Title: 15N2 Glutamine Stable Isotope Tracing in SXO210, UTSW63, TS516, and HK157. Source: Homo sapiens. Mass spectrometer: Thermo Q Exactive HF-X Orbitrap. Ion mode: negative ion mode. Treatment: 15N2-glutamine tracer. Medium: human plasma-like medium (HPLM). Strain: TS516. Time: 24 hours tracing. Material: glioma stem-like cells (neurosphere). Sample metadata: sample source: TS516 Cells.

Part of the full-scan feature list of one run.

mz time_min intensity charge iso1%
145.999 1.70 2.0e5 - -
213.018 1.70 2.0e5 - -
284.108 1.70 1.5e5 - -
167.993 1.70 1.4e5 - -
117.034 1.70 1.3e5 - -
464.314 1.70 1.3e5 - -
449.751 1.70 1.3e5 - -
215.056 1.70 1.1e5 - -
252.016 1.70 1.1e5 - -
204.019 1.70 1.1e5 - -
256.191 1.70 1.0e5 - -
166.016 1.70 1.0e5 - -
85.999 1.70 9.9e4 - -
126.010 1.70 9.4e4 - -
355.073 1.70 9.2e4 - -
210.914 1.70 9.0e4 - -
158.912 1.70 8.9e4 - -
462.257 1.70 8.1e4 - -
309.170 1.70 6.3e4 - -
126.019 1.70 6.1e4 - -
479.297 1.70 5.6e4 - -
198.954 1.70 4.7e4 - -
148.999 1.72 3.0e5 - -
96.977 1.72 3.0e5 - -
160.015 1.72 2.1e5 - -
148.015 1.72 1.5e5 - -
80.965 1.74 7.6e5 - -
166.976 1.74 3.4e5 - -
224.860 1.74 3.3e5 - -
124.973 1.74 2.0e5 - -
218.010 1.74 1.3e5 - -
348.038 1.74 1.3e5 - -
156.005 1.74 7.5e4 - -
100.965 1.75 8.1e5 - -
181.974 1.75 7.7e5 - -
197.010 1.75 4.3e5 - -
169.970 1.75 2.6e5 - -
255.087 1.75 2.3e5 - -
251.032 1.75 2.3e5 - -
463.265 1.75 2.1e5 - -
249.083 1.75 1.2e5 - -
156.998 1.75 1.1e5 - -
160.911 1.75 1.0e5 - -
136.948 1.75 1.0e5 - -
351.033 1.75 8.6e4 - -
225.024 1.75 8.2e4 - -
361.117 1.75 7.9e4 - -
77.649 1.75 7.7e4 - -
171.102 1.77 7.8e5 1 10
222.884 1.77 6.1e5 - -
102.950 1.77 4.5e5 - -
82.954 1.77 4.1e5 - -
100.940 1.77 3.1e5 - -
208.000 1.77 2.9e5 - -
149.994 1.77 2.6e5 - -
93.009 1.77 2.0e5 - -
235.971 1.77 1.7e5 - -
291.098 1.77 1.6e5 - -
96.009 1.77 1.4e5 - -
182.521 1.77 1.0e5 - -
599.320 1.77 8.6e4 - -
112.985 1.79 6.9e5 - -
238.858 1.79 5.5e5 - -
150.002 1.79 2.1e5 - -
84.951 1.79 1.8e5 - -
110.007 1.79 1.7e5 - -
153.020 1.79 1.6e5 - -
168.014 1.79 1.3e5 - -
300.891 1.79 1.3e5 - -
497.167 1.79 1.2e5 - -
87.020 1.79 1.2e5 - -
344.244 1.79 1.2e5 - -
176.010 1.79 9.8e4 - -
196.026 1.79 8.7e4 - -
384.832 1.79 8.3e4 - -
174.509 1.79 8.3e4 - -
109.942 1.79 7.3e4 - -
88.048 1.79 6.3e4 - -
478.294 1.81 2.9e5 - -
212.079 1.81 1.1e5 - -
193.026 1.81 8.6e4 - -
248.085 1.81 7.7e4 - -
98.951 1.83 8.3e5 - -
449.249 1.83 1.8e5 - -
351.184 1.83 9.5e4 - -
127.999 1.83 6.1e4 - -
197.049 1.85 3.6e5 - -
145.087 1.85 2.4e5 - -
241.039 1.85 1.1e5 - -
184.026 1.85 1.0e5 - -
113.024 1.85 9.8e4 - -
86.025 1.85 8.0e4 - -
213.113 1.85 6.1e4 - -
187.025 1.85 5.6e4 - -
840.576 1.85 5.5e4 - -
269.248 1.85 5.1e4 - -
285.126 1.87 5.8e5 1 17
264.158 1.87 2.6e5 - -
261.036 1.87 2.1e5 - -
249.078 1.87 1.9e5 - -
